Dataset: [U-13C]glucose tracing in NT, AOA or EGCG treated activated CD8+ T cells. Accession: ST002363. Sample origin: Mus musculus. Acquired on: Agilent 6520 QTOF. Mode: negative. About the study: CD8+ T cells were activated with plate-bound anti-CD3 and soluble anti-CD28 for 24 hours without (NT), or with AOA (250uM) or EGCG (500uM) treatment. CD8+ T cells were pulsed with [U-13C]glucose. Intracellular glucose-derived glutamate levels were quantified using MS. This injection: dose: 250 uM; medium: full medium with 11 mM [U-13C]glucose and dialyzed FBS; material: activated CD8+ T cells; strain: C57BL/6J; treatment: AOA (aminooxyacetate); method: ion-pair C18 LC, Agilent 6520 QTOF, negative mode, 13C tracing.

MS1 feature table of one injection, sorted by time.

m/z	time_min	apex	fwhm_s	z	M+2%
711.019	1.82	2.2e3	1	-	-
717.023	1.82	2.1e3	2	-	-
92.034	1.82	2.1e3	1	-	-
753.021	1.82	2.0e3	1	-	-
747.023	1.82	2.0e3	1	-	-
729.023	1.82	2.0e3	1	-	-
751.026	1.82	1.9e3	1	-	-
173.078	1.82	1.8e3	1	-	-
173.043	1.82	1.7e3	1	-	-
757.019	1.82	1.7e3	1	-	-
789.021	1.82	1.6e3	1	-	-
146.989	1.82	1.6e3	2	-	-
795.016	1.82	1.6e3	1	-	-
781.022	1.82	1.6e3	1	-	-
765.022	1.82	1.5e3	1	-	-
779.025	1.82	1.4e3	1	-	-
805.026	1.82	1.3e3	1	-	-
813.024	1.82	1.3e3	2	-	-
775.017	1.82	1.2e3	1	-	-
143.032	1.82	4.0e3	2	-	-
454.110	1.82	3.9e3	1	-	-
663.017	1.82	3.8e3	1	-	-
172.996	1.82	3.7e3	1	-	-
537.021	1.82	3.1e3	2	-	-
379.220	1.82	3.0e3	1	-	-
675.016	1.82	3.0e3	2	-	-
713.017	1.82	2.9e3	1	-	-
489.280	1.82	2.9e3	1	-	-
685.026	1.82	2.5e3	2	-	-
463.324	1.82	2.3e3	1	-	-
393.245	1.82	2.2e3	1	-	-
739.019	1.82	2.2e3	1	-	-
777.024	1.82	2.2e3	1	-	-
763.019	1.82	2.2e3	1	-	-
743.021	1.82	2.1e3	1	-	-
773.022	1.82	2.1e3	1	-	-
769.025	1.82	1.9e3	1	-	-
767.033	1.82	1.8e3	2	-	-
308.115	1.82	1.8e3	1	-	-
749.028	1.82	1.7e3	1	-	-
771.016	1.82	1.7e3	2	-	-
809.023	1.82	1.7e3	1	-	-
785.024	1.82	1.6e3	1	-	-
787.028	1.82	1.5e3	1	-	-
803.024	1.82	1.5e3	1	-	-
817.030	1.82	1.3e3	1	-	-
841.022	1.82	1.3e3	1	-	-
75.008	1.83	3.9e3	1	-	-
130.050	1.83	2.2e3	1	-	-
160.025	1.83	1.9e3	1	-	-
966.003	1.83	1.3e3	1	-	-
59.014	1.84	2.3e3	2	-	-
85.029	1.84	2.1e3	1	-	-
153.002	1.84	1.7e3	2	-	-
285.126	1.85	2.9e3	3	-	-
69.999	1.86	3.2e3	3	-	-
296.984	1.88	2.6e3	2	-	-
126.904	1.88	3.5e3	1	-	-
360.998	1.88	1.2e3	2	-	-
249.153	1.89	4.3e3	1	1	-
216.984	1.89	2.8e3	2	-	-
447.135	1.89	2.2e3	2	1	-
242.013	1.89	1.6e3	1	-	-
71.014	1.89	3.7e3	1	-	-
421.970	1.89	2.1e3	2	-	-
788.949	1.89	1.4e3	1	-	-
265.073	1.89	1.3e3	2	-	-
838.945	1.89	1.3e3	1	-	-
399.981	1.89	1.3e3	2	-	-
343.135	1.89	1.2e3	3	-	-
202.996	1.90	1.9e3	2	-	-
371.975	1.90	1.3e3	2	-	-
730.960	1.90	1.2e3	1	-	-
371.058	1.90	4.4e3	1	1	-
374.995	1.90	1.2e3	2	-	-
124.992	1.91	1.4e3	2	-	-
373.011	1.91	1.3e3	2	-	-
199.009	1.92	1.2e3	1	-	-
239.059	1.92	2.8e3	2	-	-
145.004	1.92	2.5e3	2	-	-
103.039	1.92	2.4e3	7	-	-
226.993	1.92	1.5e3	1	-	-
114.993	1.94	2.0e3	5	-	-
341.007	1.94	1.4e3	5	-	-
394.998	1.94	1.1e3	4	-	-
359.000	1.95	1.2e3	1	-	-
391.008	1.95	1.2e3	1	-	-
182.990	1.95	2.5e3	8	-	-
273.012	1.95	1.3e3	5	-	-
357.003	1.95	1.2e3	3	-	-
171.011	1.97	2.8e3	4	-	-
226.990	1.97	2.4e3	3	-	-
307.005	1.97	1.2e3	2	-	-
301.005	1.98	1.3e3	8	-	-
335.005	1.98	1.2e3	8	-	-
264.996	1.98	1.6e3	6	-	-
337.012	1.98	1.4e3	8	-	-
343.005	1.98	1.4e3	9	-	-
317.008	1.98	1.3e3	7	-	-
487.013	1.98	1.3e3	5	-	-
